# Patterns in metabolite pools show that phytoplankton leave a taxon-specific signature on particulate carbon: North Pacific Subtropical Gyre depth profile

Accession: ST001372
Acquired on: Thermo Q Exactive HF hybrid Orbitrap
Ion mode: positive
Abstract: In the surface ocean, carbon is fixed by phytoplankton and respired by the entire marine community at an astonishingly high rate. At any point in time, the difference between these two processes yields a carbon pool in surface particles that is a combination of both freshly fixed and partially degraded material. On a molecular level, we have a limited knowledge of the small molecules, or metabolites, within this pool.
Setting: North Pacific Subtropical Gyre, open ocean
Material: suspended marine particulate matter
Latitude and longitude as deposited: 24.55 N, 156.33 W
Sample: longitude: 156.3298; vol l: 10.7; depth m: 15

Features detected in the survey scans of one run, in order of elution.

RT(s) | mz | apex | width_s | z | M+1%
96 | 235.671 | 7.1e4 | 3 | - | -
96 | 111.541 | 5.2e4 | 8 | - | -
97 | 169.086 | 7.0e4 | 73 | - | -
97 | 222.724 | 5.4e4 | 31 | - | -
97 | 186.124 | 5.1e4 | 7 | - | -
97 | 204.136 | 9.7e4 | 2 | - | -
97 | 201.073 | 6.0e4 | 11 | - | -
97 | 305.100 | 4.9e5 | 3 | 1 | 12
97 | 99.045 | 4.1e5 | 3 | - | -
97 | 310.186 | 2.5e5 | 3 | - | -
97 | 153.049 | 1.6e5 | 3 | - | -
97 | 321.116 | 1.3e5 | 3 | - | -
97 | 161.081 | 8.7e4 | 3 | - | -
97 | 356.192 | 6.8e4 | 3 | - | -
97 | 311.108 | 6.8e4 | 4 | - | -
97 | 351.213 | 6.7e4 | 4 | - | -
97 | 273.095 | 5.8e4 | 3 | - | -
98 | 237.124 | 7.1e5 | 4 | 1 | 13
98 | 145.061 | 3.3e5 | 7 | - | -
98 | 300.165 | 2.0e5 | 3 | - | -
98 | 347.132 | 1.4e5 | 3 | - | -
98 | 344.192 | 1.2e5 | 4 | - | -
98 | 328.197 | 1.2e5 | 3 | - | -
98 | 194.067 | 6.5e5 | 2 | - | -
98 | 300.202 | 4.9e5 | 3 | 1 | 12
98 | 328.233 | 3.9e5 | 3 | 1 | 16
98 | 294.145 | 2.2e5 | 4 | - | -
98 | 110.522 | 1.3e5 | 3 | - | -
99 | 283.175 | 5.5e5 | 3 | - | -
99 | 230.660 | 5.1e4 | 2 | - | -
99 | 267.134 | 2.8e5 | 4 | - | -
99 | 171.124 | 5.2e4 | 8 | - | -
100 | 159.031 | 1.2e5 | 149 | - | -
100 | 228.105 | 7.1e4 | 85 | - | -
100 | 368.866 | 5.4e4 | 2 | - | -
100 | 216.095 | 2.2e5 | 8 | - | -
100 | 319.136 | 1.1e5 | 3 | - | -
100 | 349.147 | 1.1e5 | 6 | - | -
100 | 213.282 | 6.7e4 | 6 | - | -
100 | 214.901 | 5.5e4 | 5 | - | -
101 | 123.056 | 7.1e5 | 2 | - | -
101 | 111.044 | 5.9e5 | 1 | - | -
101 | 113.024 | 4.5e5 | 1 | - | -
101 | 109.029 | 4.2e5 | 1 | - | -
101 | 145.050 | 3.9e5 | 1 | - | -
101 | 129.055 | 3.8e5 | 1 | - | -
101 | 115.039 | 3.2e5 | 1 | - | -
101 | 124.040 | 2.1e5 | 2 | - | -
101 | 141.055 | 1.4e5 | 1 | - | -
101 | 157.086 | 1.2e5 | 22 | - | -
101 | 249.674 | 1.2e5 | 4 | - | -
101 | 180.160 | 1.1e5 | 1 | - | -
101 | 175.097 | 1.1e5 | 3 | - | -
101 | 172.153 | 9.1e4 | 129 | - | -
101 | 97.029 | 8.3e4 | 9 | - | -
101 | 131.071 | 8.2e4 | 17 | - | -
101 | 153.055 | 6.2e4 | 9 | - | -
101 | 169.097 | 5.6e4 | 29 | - | -
101 | 133.086 | 5.1e4 | 5 | - | -
101 | 141.047 | 2.9e5 | 2 | - | -
101 | 302.196 | 1.9e5 | 3 | - | -
101 | 259.115 | 9.9e4 | 4 | - | -
101 | 217.089 | 2.2e5 | 149 | - | -
101 | 216.096 | 2.1e5 | 6 | - | -
101 | 118.069 | 9.5e4 | 211 | - | -
101 | 214.064 | 8.7e4 | 10 | - | -
101 | 373.245 | 7.8e4 | 7 | - | -
102 | 279.138 | 8.2e4 | 5 | - | -
102 | 291.168 | 8.1e4 | 3 | - | -
102 | 171.102 | 6.0e4 | 10 | - | -
102 | 213.160 | 5.4e4 | 129 | - | -
102 | 151.112 | 5.0e4 | 8 | - | -
102 | 281.150 | 3.1e5 | 5 | 1 | 16
102 | 213.110 | 9.9e4 | 4 | - | -
102 | 194.139 | 8.1e4 | 5 | - | -
102 | 263.143 | 7.3e4 | 4 | - | -
102 | 248.051 | 7.1e4 | 150 | - | -
102 | 352.187 | 5.4e4 | 3 | - | -
102 | 279.684 | 5.1e4 | 4 | - | -
102 | 215.655 | 5.0e4 | 2 | - | -
103 | 136.062 | 7.1e5 | 4 | - | -
103 | 124.041 | 5.2e5 | 5 | - | -
103 | 258.170 | 6.9e4 | 3 | - | -
103 | 295.129 | 2.6e5 | 6 | 1 | 14
103 | 171.102 | 5.6e4 | 3 | - | -
104 | 345.142 | 2.7e5 | 3 | 1 | 12
104 | 324.156 | 9.2e4 | 5 | - | -
104 | 183.989 | 6.3e4 | 9 | - | -
104 | 111.044 | 4.8e5 | 1 | - | -
104 | 109.029 | 3.4e5 | 1 | - | -
104 | 129.055 | 1.5e5 | 1 | - | -
104 | 204.136 | 8.3e4 | 2 | - | -
105 | 245.136 | 8.7e4 | 4 | - | -
105 | 283.263 | 5.7e4 | 77 | - | -
105 | 110.522 | 1.4e5 | 3 | - | -
106 | 136.062 | 3.9e5 | 1 | - | -
106 | 214.115 | 8.9e4 | 11 | - | -
106 | 167.100 | 8.2e4 | 3 | - | -
106 | 139.112 | 6.6e4 | 166 | - | -
106 | 180.124 | 6.2e4 | 4 | - | -
106 | 185.080 | 6.2e4 | 3 | - | -
106 | 273.127 | 5.1e4 | 27 | - | -
106 | 134.064 | 1.8e5 | 6 | - | -
106 | 218.139 | 8.6e4 | 3 | - | -
106 | 163.098 | 8.5e4 | 40 | - | -
106 | 333.192 | 5.9e4 | 3 | - | -
106 | 134.081 | 5.8e4 | 115 | - | -
107 | 94.547 | 2.6e5 | 5 | - | -
107 | 197.104 | 2.5e5 | 154 | - | -
107 | 114.074 | 7.2e5 | 4 | - | -
107 | 237.668 | 6.5e4 | 5 | - | -
108 | 215.125 | 5.4e5 | 6 | 1 | 9
108 | 216.095 | 1.6e5 | 8 | - | -
108 | 110.522 | 1.3e5 | 4 | - | -
108 | 238.201 | 9.3e4 | 6 | - | -
108 | 94.546 | 2.6e5 | 6 | - | -
108 | 193.144 | 8.5e4 | 7 | - | -
109 | 228.123 | 1.3e5 | 3 | - | -
109 | 162.149 | 5.0e4 | 2 | - | -
110 | 263.143 | 8.8e4 | 3 | - | -
110 | 279.138 | 8.1e4 | 4 | - | -
110 | 373.245 | 7.7e4 | 4 | - | -
110 | 343.187 | 7.5e4 | 6 | - | -
110 | 294.145 | 6.2e4 | 5 | - | -
110 | 144.138 | 5.7e4 | 34 | - | -
110 | 179.093 | 5.5e5 | 116 | - | -
110 | 110.522 | 1.5e5 | 2 | - | -
111 | 111.044 | 6.7e5 | 2 | - | -
111 | 123.056 | 6.4e5 | 2 | - | -
111 | 109.029 | 5.9e5 | 1 | - | -
111 | 129.055 | 3.0e5 | 2 | - | -
111 | 115.039 | 2.2e5 | 2 | - | -
111 | 133.076 | 5.8e4 | 3 | - | -
111 | 393.214 | 5.6e4 | 3 | - | -
111 | 167.069 | 5.0e4 | 9 | - | -
112 | 334.685 | 1.2e5 | 3 | - | -
112 | 210.998 | 5.9e4 | 6 | - | -
112 | 567.282 | 5.7e4 | 3 | - | -
112 | 197.081 | 1.3e5 | 3 | - | -
112 | 180.575 | 9.1e4 | 9 | - | -
112 | 259.100 | 5.5e5 | 3 | 1 | 12
112 | 167.034 | 7.7e4 | 6 | - | -
113 | 94.547 | 2.5e5 | 6 | - | -
113 | 222.663 | 7.3e4 | 4 | - | -
113 | 183.989 | 6.2e4 | 5 | - | -
113 | 270.193 | 5.2e4 | 2 | - | -
113 | 109.029 | 6.0e5 | 1 | - | -
113 | 145.050 | 4.7e5 | 1 | - | -
113 | 113.024 | 4.7e5 | 1 | - | -
113 | 129.055 | 3.0e5 | 1 | - | -
113 | 124.040 | 2.0e5 | 1 | - | -
113 | 216.095 | 1.8e5 | 16 | - | -
113 | 200.038 | 1.6e5 | 1 | - | -
113 | 196.126 | 9.8e4 | 2 | - | -
113 | 184.986 | 8.0e4 | 139 | - | -
113 | 239.149 | 6.5e4 | 4 | - | -
113 | 153.055 | 6.4e4 | 20 | - | -
113 | 324.156 | 5.5e4 | 4 | - | -
113 | 401.287 | 5.3e4 | 3 | - | -
113 | 385.111 | 7.9e4 | 3 | - | -
114 | 180.575 | 9.5e4 | 4 | - | -
115 | 111.541 | 5.0e4 | 3 | - | -
115 | 110.522 | 1.4e5 | 2 | - | -
115 | 419.153 | 5.4e4 | 4 | - | -
115 | 333.156 | 5.3e4 | 3 | - | -
116 | 191.090 | 4.0e5 | 3 | 1 | 7
116 | 94.546 | 2.4e5 | 5 | - | -
116 | 96.056 | 6.3e4 | 140 | - | -
116 | 208.116 | 6.1e5 | 3 | 1 | 9
116 | 221.092 | 7.9e4 | 3 | - | -
116 | 157.086 | 6.7e4 | 3 | - | -
116 | 183.988 | 6.2e4 | 1 | - | -
116 | 209.120 | 5.9e4 | 3 | - | -
116 | 227.079 | 1.4e5 | 3 | - | -
116 | 259.115 | 1.4e5 | 3 | - | -
116 | 159.092 | 1.2e5 | 4 | - | -
116 | 144.081 | 1.2e5 | 3 | - | -
116 | 249.061 | 9.6e4 | 3 | - | -
116 | 132.081 | 9.4e4 | 3 | - | -
116 | 237.087 | 7.1e4 | 3 | - | -
116 | 325.140 | 6.7e4 | 4 | - | -
116 | 115.964 | 6.2e4 | 133 | - | -
117 | 146.060 | 2.6e5 | 3 | - | -
117 | 130.065 | 1.0e5 | 4 | - | -
117 | 218.139 | 6.7e4 | 4 | - | -
117 | 216.096 | 1.9e5 | 13 | - | -
117 | 126.092 | 1.1e5 | 4 | - | -
117 | 181.103 | 7.2e4 | 4 | - | -
118 | 180.574 | 8.0e4 | 3 | - | -
118 | 145.050 | 6.9e5 | 1 | - | -
118 | 129.055 | 6.7e5 | 1 | - | -
118 | 109.029 | 6.4e5 | 1 | - | -
118 | 231.116 | 5.7e5 | 1 | - | -
118 | 115.039 | 5.2e5 | 1 | - | -
118 | 99.045 | 4.4e5 | 1 | - | -
118 | 113.024 | 3.8e5 | 2 | - | -
118 | 124.040 | 1.9e5 | 2 | - | -
118 | 141.055 | 1.6e5 | 2 | - | -
118 | 97.065 | 1.5e5 | 172 | - | -
118 | 183.102 | 1.5e5 | 11 | - | -
118 | 126.055 | 1.3e5 | 1 | - | -
118 | 157.086 | 1.2e5 | 2 | - | -
118 | 115.076 | 1.1e5 | 38 | - | -
118 | 361.199 | 9.1e4 | 3 | - | -
118 | 196.126 | 8.5e4 | 4 | - | -
118 | 171.102 | 8.2e4 | 5 | - | -
118 | 144.066 | 8.2e4 | 7 | - | -
118 | 214.115 | 8.0e4 | 15 | - | -
118 | 142.086 | 5.4e4 | 27 | - | -
118 | 185.117 | 5.0e4 | 14 | - | -
118 | 173.117 | 5.0e4 | 3 | - | -
119 | 94.546 | 2.5e5 | 7 | - | -
119 | 223.094 | 5.4e4 | 4 | - | -
119 | 359.229 | 5.7e4 | 8 | - | -
119 | 180.575 | 8.2e4 | 10 | - | -
119 | 246.170 | 6.3e4 | 5 | - | -
119 | 171.101 | 5.2e4 | 3 | - | -
120 | 110.522 | 1.5e5 | 5 | - | -
120 | 318.203 | 1.1e5 | 5 | - | -
120 | 183.988 | 6.7e4 | 3 | - | -
120 | 345.214 | 9.2e4 | 5 | - | -
120 | 173.081 | 5.3e4 | 21 | - | -
120 | 157.086 | 7.1e4 | 8 | - | -
121 | 111.045 | 4.3e5 | 1 | - | -
121 | 141.047 | 4.1e5 | 2 | - | -
121 | 109.029 | 3.0e5 | 1 | - | -
121 | 94.547 | 2.5e5 | 7 | - | -
121 | 517.754 | 7.6e4 | 6 | - | -
121 | 518.005 | 6.3e4 | 6 | - | -
121 | 165.091 | 6.2e4 | 16 | - | -
121 | 343.714 | 1.8e5 | 3 | 2 | 35
121 | 110.522 | 1.6e5 | 3 | - | -
121 | 229.658 | 6.3e4 | 4 | - | -
122 | 518.256 | 5.3e4 | 4 | - | -
122 | 231.116 | 6.1e5 | 1 | - | -
122 | 141.091 | 2.1e5 | 7 | - | -
122 | 159.102 | 1.2e5 | 1 | - | -
122 | 183.989 | 7.2e4 | 4 | - | -
122 | 171.102 | 6.5e4 | 2 | - | -
122 | 173.117 | 5.3e4 | 2 | - | -
123 | 288.192 | 1.1e5 | 7 | - | -
124 | 124.041 | 4.3e5 | 7 | - | -
124 | 150.085 | 6.5e4 | 6 | - | -
124 | 94.546 | 2.5e5 | 7 | - | -
124 | 302.208 | 1.5e5 | 4 | - | -
124 | 308.161 | 5.2e4 | 5 | - | -
125 | 136.087 | 4.4e5 | 4 | 1 | 8
125 | 183.988 | 6.8e4 | 2 | - | -
125 | 168.096 | 6.5e4 | 3 | - | -
125 | 99.513 | 5.8e4 | 44 | - | -
125 | 312.166 | 5.6e4 | 4 | - | -
125 | 356.228 | 1.7e5 | 4 | - | -
125 | 171.102 | 6.0e4 | 4 | - | -
126 | 203.139 | 5.6e4 | 2 | - | -
126 | 317.121 | 1.7e5 | 7 | - | -
126 | 218.139 | 6.8e4 | 3 | - | -
126 | 214.115 | 6.6e4 | 2 | - | -
126 | 333.152 | 6.8e5 | 4 | 1 | 14
126 | 344.228 | 4.7e5 | 3 | 1 | 17
126 | 349.184 | 3.7e5 | 3 | 1 | 16
126 | 327.202 | 2.8e5 | 3 | - | -
126 | 328.197 | 2.2e5 | 4 | 1 | 17
126 | 372.260 | 2.0e5 | 3 | 1 | 23
126 | 110.522 | 1.5e5 | 6 | - | -
126 | 279.137 | 7.4e4 | 5 | - | -
126 | 340.197 | 7.1e4 | 6 | - | -
126 | 255.232 | 6.7e4 | 170 | - | -
126 | 295.139 | 5.1e4 | 3 | - | -
126 | 261.127 | 5.0e4 | 4 | - | -
127 | 263.143 | 1.7e5 | 6 | - | -
127 | 183.988 | 6.3e4 | 2 | - | -
127 | 311.170 | 1.3e5 | 3 | - | -
127 | 332.218 | 1.3e5 | 5 | - | -
127 | 351.701 | 9.4e4 | 4 | 2 | 55
127 | 408.733 | 5.5e4 | 3 | - | -
128 | 338.171 | 6.4e4 | 5 | - | -
128 | 171.102 | 5.3e4 | 2 | - | -
128 | 183.988 | 5.4e4 | 2 | - | -
128 | 314.092 | 2.1e5 | 3 | - | -
129 | 113.024 | 3.3e5 | 1 | - | -
129 | 216.096 | 1.5e5 | 5 | - | -
129 | 136.076 | 9.7e4 | 5 | - | -
129 | 214.064 | 5.5e4 | 4 | - | -
130 | 358.208 | 5.6e4 | 3 | - | -
130 | 204.089 | 5.5e4 | 3 | - | -
130 | 214.115 | 6.1e4 | 2 | - | -
130 | 347.132 | 5.1e4 | 6 | - | -
130 | 216.095 | 1.6e5 | 11 | - | -
130 | 91.059 | 5.5e4 | 114 | - | -
130 | 180.575 | 5.1e4 | 1 | - | -
132 | 162.087 | 6.1e4 | 123 | - | -
132 | 110.522 | 1.6e5 | 12 | - | -
132 | 180.574 | 5.9e4 | 5 | - | -
132 | 94.546 | 2.3e5 | 9 | - | -
132 | 265.155 | 1.0e5 | 5 | - | -
132 | 227.176 | 8.4e4 | 4 | - | -
132 | 351.214 | 5.6e4 | 4 | - | -
133 | 142.052 | 9.8e4 | 8 | - | -
133 | 236.666 | 5.0e4 | 5 | - | -
133 | 302.208 | 1.0e5 | 4 | - | -
134 | 214.115 | 5.5e4 | 4 | - | -
135 | 326.510 | 7.4e4 | 5 | - | -
135 | 271.115 | 1.5e5 | 3 | - | -
135 | 142.052 | 9.1e4 | 5 | - | -
135 | 120.024 | 5.1e4 | 128 | - | -
136 | 171.102 | 6.4e4 | 9 | - | -
136 | 277.176 | 6.0e4 | 4 | - | -
137 | 180.575 | 6.6e4 | 5 | - | -
137 | 142.996 | 5.6e4 | 109 | - | -
137 | 216.095 | 1.9e5 | 23 | - | -
137 | 111.541 | 5.0e4 | 3 | - | -
138 | 155.107 | 1.3e5 | 101 | - | -
138 | 155.070 | 6.6e4 | 74 | - | -
138 | 129.055 | 6.7e5 | 1 | - | -
138 | 115.039 | 5.9e5 | 1 | - | -
138 | 123.056 | 5.0e5 | 1 | - | -
138 | 99.045 | 3.6e5 | 1 | - | -
138 | 113.024 | 3.0e5 | 1 | - | -
138 | 141.047 | 2.5e5 | 1 | - | -
138 | 141.055 | 1.5e5 | 2 | - | -
138 | 183.989 | 6.5e4 | 9 | - | -
138 | 273.127 | 6.5e4 | 67 | - | -
138 | 153.055 | 6.1e4 | 10 | - | -
138 | 171.101 | 5.8e4 | 3 | - | -
139 | 180.575 | 7.4e4 | 8 | - | -
140 | 94.546 | 2.0e5 | 11 | - | -
140 | 147.100 | 3.3e5 | 1 | - | -
141 | 164.126 | 1.2e5 | 2 | - | -
141 | 352.187 | 6.6e4 | 5 | - | -
141 | 214.064 | 7.5e4 | 29 | - | -
142 | 101.097 | 8.3e4 | 143 | - | -
142 | 180.119 | 7.8e4 | 3 | - | -
142 | 214.115 | 7.2e4 | 15 | - | -
142 | 166.136 | 5.8e5 | 3 | - | -
142 | 164.101 | 1.3e5 | 4 | - | -
142 | 134.094 | 1.1e5 | 3 | - | -
142 | 133.086 | 9.4e4 | 4 | - | -
142 | 142.052 | 9.0e4 | 7 | - | -
142 | 139.982 | 7.1e4 | 189 | - | -
142 | 163.117 | 6.1e4 | 4 | - | -
142 | 181.127 | 3.7e5 | 4 | 1 | 9
142 | 164.126 | 3.7e5 | 3 | - | -
142 | 197.123 | 1.8e5 | 4 | - | -
142 | 230.065 | 5.1e4 | 97 | - | -
143 | 295.165 | 2.2e5 | 5 | 1 | 19
143 | 213.283 | 5.2e4 | 9 | - | -
143 | 214.901 | 4.9e4 | 9 | - | -
143 | 216.096 | 2.1e5 | 30 | - | -
143 | 157.086 | 8.7e4 | 94 | - | -
143 | 171.102 | 6.0e4 | 6 | - | -
143 | 118.098 | 5.9e4 | 130 | - | -
144 | 110.522 | 1.5e5 | 3 | - | -
144 | 116.107 | 1.1e5 | 8 | - | -
144 | 141.066 | 1.0e5 | 165 | - | -
144 | 142.052 | 6.6e4 | 2 | - | -
144 | 171.138 | 2.1e5 | 8 | - | -
144 | 180.574 | 5.6e4 | 11 | - | -
144 | 135.117 | 5.3e4 | 18 | - | -
146 | 111.044 | 4.3e5 | 1 | - | -
146 | 129.055 | 1.7e5 | 1 | - | -
146 | 147.066 | 1.1e5 | 5 | - | -
146 | 171.102 | 5.6e4 | 5 | - | -
146 | 131.071 | 4.9e4 | 6 | - | -
146 | 142.051 | 7.0e4 | 2 | - | -
147 | 265.155 | 3.9e5 | 5 | 1 | 15
147 | 183.988 | 5.0e4 | 2 | - | -
147 | 111.044 | 6.4e5 | 1 | - | -
147 | 141.047 | 3.5e5 | 1 | - | -
147 | 99.045 | 3.3e5 | 1 | - | -
147 | 127.050 | 2.7e5 | 34 | - | -
147 | 129.055 | 2.1e5 | 1 | - | -
147 | 109.029 | 2.0e5 | 1 | - | -
147 | 115.039 | 2.0e5 | 1 | - | -
147 | 126.055 | 1.6e5 | 1 | - | -
147 | 137.065 | 7.2e4 | 2 | - | -
148 | 190.072 | 6.2e4 | 5 | - | -
148 | 153.077 | 5.9e4 | 104 | - | -
148 | 153.128 | 5.7e4 | 94 | - | -
148 | 180.096 | 5.3e4 | 68 | - | -
149 | 110.522 | 1.7e5 | 5 | - | -
149 | 142.052 | 7.2e4 | 4 | - | -
150 | 202.180 | 1.0e5 | 4 | - | -
150 | 90.056 | 5.1e5 | 156 | - | -
150 | 145.050 | 2.8e5 | 2 | - | -
150 | 189.149 | 2.6e5 | 9 | - | -
150 | 187.133 | 8.6e4 | 4 | - | -
150 | 171.102 | 7.4e4 | 3 | - | -
150 | 183.989 | 6.8e4 | 2 | - | -
150 | 169.097 | 5.6e4 | 57 | - | -
150 | 141.102 | 5.5e4 | 102 | - | -
151 | 109.029 | 2.7e5 | 1 | - | -
151 | 152.057 | 1.1e5 | 4 | - | -
151 | 180.575 | 5.4e4 | 7 | - | -
152 | 231.116 | 5.0e5 | 1 | - | -
152 | 129.055 | 1.7e5 | 1 | - | -
152 | 115.039 | 1.7e5 | 2 | - | -
152 | 168.066 | 5.2e4 | 4 | - | -
153 | 142.052 | 6.2e4 | 4 | - | -
153 | 104.090 | 5.5e4 | 97 | - | -
153 | 116.082 | 3.0e5 | 180 | - | -
